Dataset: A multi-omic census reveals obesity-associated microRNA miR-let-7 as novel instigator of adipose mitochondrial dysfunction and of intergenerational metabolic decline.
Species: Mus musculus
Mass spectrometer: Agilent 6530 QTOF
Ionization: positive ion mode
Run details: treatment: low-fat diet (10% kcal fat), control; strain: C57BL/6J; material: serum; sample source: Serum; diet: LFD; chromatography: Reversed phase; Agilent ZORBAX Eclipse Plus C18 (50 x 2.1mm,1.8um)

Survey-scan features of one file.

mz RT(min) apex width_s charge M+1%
318.152 3.68 4.1e3 2 - -
407.106 3.68 2.4e3 3 - -
272.112 3.68 2.2e3 2 - -
100.183 3.68 1.2e3 6 - -
407.209 3.68 9.1e2 2 - -
154.969 3.68 1.2e3 11 - -
257.974 3.68 8.1e2 4 - -
222.082 3.70 4.2e3 1 - -
244.065 3.70 9.3e2 1 - -
179.126 3.70 8.6e2 11 - -
151.037 3.70 8.0e2 3 - -
272.110 3.70 4.1e3 1 - -
224.127 3.70 1.0e3 8 - -
142.961 3.70 7.7e2 13 - -
225.074 3.71 3.4e3 2 - -
182.081 3.71 2.7e3 2 - -
106.086 3.71 2.6e3 9 - -
160.099 3.71 1.9e3 2 - -
195.122 3.71 1.2e3 7 - -
90.009 3.71 1.1e3 3 - -
196.121 3.71 1.0e3 2 - -
59.060 3.71 6.9e2 11 - -
221.092 3.71 1.3e3 3 - -
392.190 3.71 1.2e3 2 - -
382.079 3.71 9.6e2 3 - -
132.004 3.71 7.8e2 9 - -
130.083 3.72 7.5e2 4 - -
127.038 3.72 7.2e2 2 - -
202.144 3.72 2.0e3 2 - -
90.508 3.72 1.4e3 11 - -
84.960 3.72 1.3e3 9 - -
460.194 3.73 1.9e3 2 - -
436.199 3.73 1.4e3 2 - -
234.133 3.73 8.0e2 3 - -
136.050 3.73 2.1e3 10 - -
334.183 3.73 1.5e3 2 - -
199.142 3.73 1.1e3 2 - -
260.157 3.73 1.1e3 2 - -
159.967 3.73 1.0e3 6 - -
419.314 3.73 8.0e2 22 1 45
207.985 3.74 1.1e3 14 - -
151.034 3.74 8.5e2 11 - -
89.008 3.74 8.2e2 5 - -
280.139 3.75 3.3e3 2 - -
359.195 3.75 1.1e3 2 - -
149.986 3.75 8.4e2 5 - -
108.961 3.75 8.1e2 5 - -
123.055 3.75 7.7e2 2 - -
188.091 3.75 2.9e3 2 - -
130.046 3.75 1.0e3 15 - -
130.966 3.75 8.3e2 6 - -
210.075 3.76 9.5e2 1 - -
227.109 3.76 8.6e2 2 - -
216.088 3.76 3.8e3 2 - -
238.070 3.76 1.0e3 2 - -
133.087 3.77 3.3e3 2 - -
235.079 3.77 1.4e3 2 - -
263.076 3.77 1.1e3 11 - -
405.199 3.77 1.0e3 2 - -
151.093 3.77 9.3e2 3 - -
89.060 3.77 2.7e3 2 - -
279.075 3.77 1.8e3 2 - -
177.113 3.77 1.7e3 2 - -
88.510 3.77 7.4e2 4 - -
240.181 3.78 1.5e3 2 - -
203.139 3.78 1.1e3 3 - -
258.070 3.78 9.2e2 2 - -
195.997 3.78 9.0e2 3 - -
45.034 3.78 6.7e2 2 - -
713.218 3.79 4.0e3 2 - -
191.092 3.79 3.2e3 2 - -
447.180 3.79 1.9e3 1 - -
484.760 3.79 1.0e3 2 - -
163.096 3.80 3.8e3 2 - -
124.029 3.80 1.7e3 2 - -
103.039 3.80 1.6e3 3 - -
98.986 3.80 8.1e2 2 - -
180.994 3.80 6.8e2 4 - -
401.094 3.80 4.1e3 2 - -
200.033 3.80 1.0e3 1 - -
451.132 3.81 3.4e3 2 - -
269.042 3.81 1.9e3 2 - -
601.298 3.81 1.5e3 1 2 50
98.983 3.81 1.3e3 17 - -
223.989 3.81 1.2e3 18 - -
423.077 3.81 8.9e2 2 - -
240.106 3.81 7.6e2 2 - -
172.956 3.81 9.8e2 17 - -
144.078 3.81 9.5e2 2 - -
198.110 3.81 7.9e2 2 - -
1039.539 3.82 4.0e3 2 1 53
340.196 3.82 3.4e3 2 - -
362.180 3.82 3.2e3 4 - -
547.235 3.82 2.2e3 2 2 49
539.756 3.82 7.2e2 2 - -
531.267 3.82 3.3e3 2 - -
356.228 3.82 3.1e3 2 - -
365.157 3.82 2.3e3 1 - -
532.258 3.82 1.7e3 2 2 55
185.040 3.82 9.8e2 2 - -
359.834 3.82 8.6e2 2 - -
437.162 3.82 8.0e2 3 - -
167.012 3.83 1.3e3 10 - -
539.247 3.83 1.0e3 2 - -
272.170 3.83 1.0e3 3 - -
149.985 3.83 9.3e2 2 - -
139.966 3.83 8.2e2 3 - -
146.114 3.83 7.6e2 4 - -
377.121 3.83 3.6e3 2 - -
355.094 3.83 7.4e2 3 - -
399.104 3.84 1.5e3 2 - -
219.121 3.84 1.4e3 2 - -
194.118 3.84 1.1e3 8 - -
923.252 3.84 7.2e2 3 - -
122.964 3.84 2.0e3 25 - -
60.046 3.84 1.3e3 7 - -
261.140 3.84 9.8e2 2 - -
113.966 3.84 7.5e2 2 - -
279.136 3.85 3.2e3 3 1 27
405.193 3.85 1.7e3 2 - -
436.216 3.85 9.9e2 2 - -
234.078 3.85 8.9e2 3 - -
224.126 3.85 8.1e2 6 - -
61.036 3.85 7.1e2 2 - -
81.938 3.86 1.5e3 26 - -
140.069 3.86 3.8e3 4 - -
264.126 3.86 1.7e3 2 - -
182.084 3.86 8.5e2 2 - -
224.131 3.86 8.4e2 2 - -
130.047 3.87 8.5e2 5 - -
376.161 3.87 6.9e2 2 - -
456.748 3.88 1.9e3 2 - -
433.245 3.88 1.5e3 3 - -
195.064 3.88 7.9e2 3 - -
85.030 3.89 1.2e3 2 - -
173.080 3.89 2.6e3 2 - -
167.012 3.89 1.4e3 10 - -
85.028 3.89 1.2e3 6 - -
301.126 3.89 8.2e2 2 - -
144.100 3.89 7.8e2 2 - -
199.144 3.90 2.4e3 9 - -
110.011 3.90 1.3e3 18 - -
157.083 3.91 2.8e3 2 - -
135.100 3.91 7.4e2 2 - -
115.083 3.91 6.8e2 7 - -
495.157 3.91 2.3e3 2 - -
106.082 3.92 1.6e3 2 - -
263.075 3.92 7.9e2 5 - -
146.117 3.93 2.8e3 2 - -
1041.432 3.93 2.1e3 2 1 54
461.091 3.93 1.7e3 2 - -
400.255 3.93 1.2e3 2 - -
223.061 3.93 9.2e2 2 - -
274.127 3.93 7.1e2 2 - -
145.046 3.93 1.3e3 17 - -
154.971 3.93 8.5e2 3 - -
316.138 3.94 3.2e3 2 - -
136.049 3.94 2.2e3 3 - -
406.206 3.94 1.5e3 2 - -
384.222 3.94 2.4e3 3 - -
330.081 3.94 2.3e3 2 - -
235.116 3.94 1.7e3 3 - -
406.200 3.94 1.4e3 5 - -
156.041 3.94 1.0e3 5 - -
183.094 3.94 7.8e2 3 - -
197.998 3.94 7.6e2 8 - -
250.112 3.95 2.4e3 2 - -
270.155 3.95 1.5e3 2 - -
159.969 3.95 9.8e2 16 - -
288.191 3.96 2.4e3 2 - -
231.169 3.96 1.8e3 1 - -
640.289 3.96 1.7e3 2 1 28
128.069 3.96 8.2e2 2 - -
205.095 3.96 7.5e2 3 - -
195.120 3.96 2.0e3 3 - -
349.139 3.96 1.9e3 3 - -
195.995 3.96 1.1e3 14 - -
109.076 3.96 7.6e2 5 - -
186.073 3.96 7.1e2 5 - -
421.148 3.97 3.5e3 2 - -
298.096 3.97 2.1e3 2 - -
389.134 3.97 1.3e3 4 - -
280.128 3.97 8.0e2 2 - -
115.080 3.97 7.6e2 2 - -
159.973 3.97 7.2e2 4 - -
276.179 3.98 2.6e3 1 - -
323.102 3.98 2.2e3 2 - -
177.113 3.98 1.4e3 2 - -
133.086 3.98 4.0e3 2 - -
89.060 3.98 2.2e3 3 - -
710.076 3.98 1.7e3 2 - -
139.051 3.98 1.6e3 3 - -
195.124 3.98 1.4e3 3 - -
709.787 3.98 1.1e3 2 - -
151.036 3.98 8.8e2 8 - -
159.001 3.98 8.7e2 4 - -
828.089 3.99 1.7e3 2 3 77
284.205 3.99 1.4e3 3 - -
710.220 3.99 1.4e3 2 - -
710.362 3.99 1.1e3 3 - -
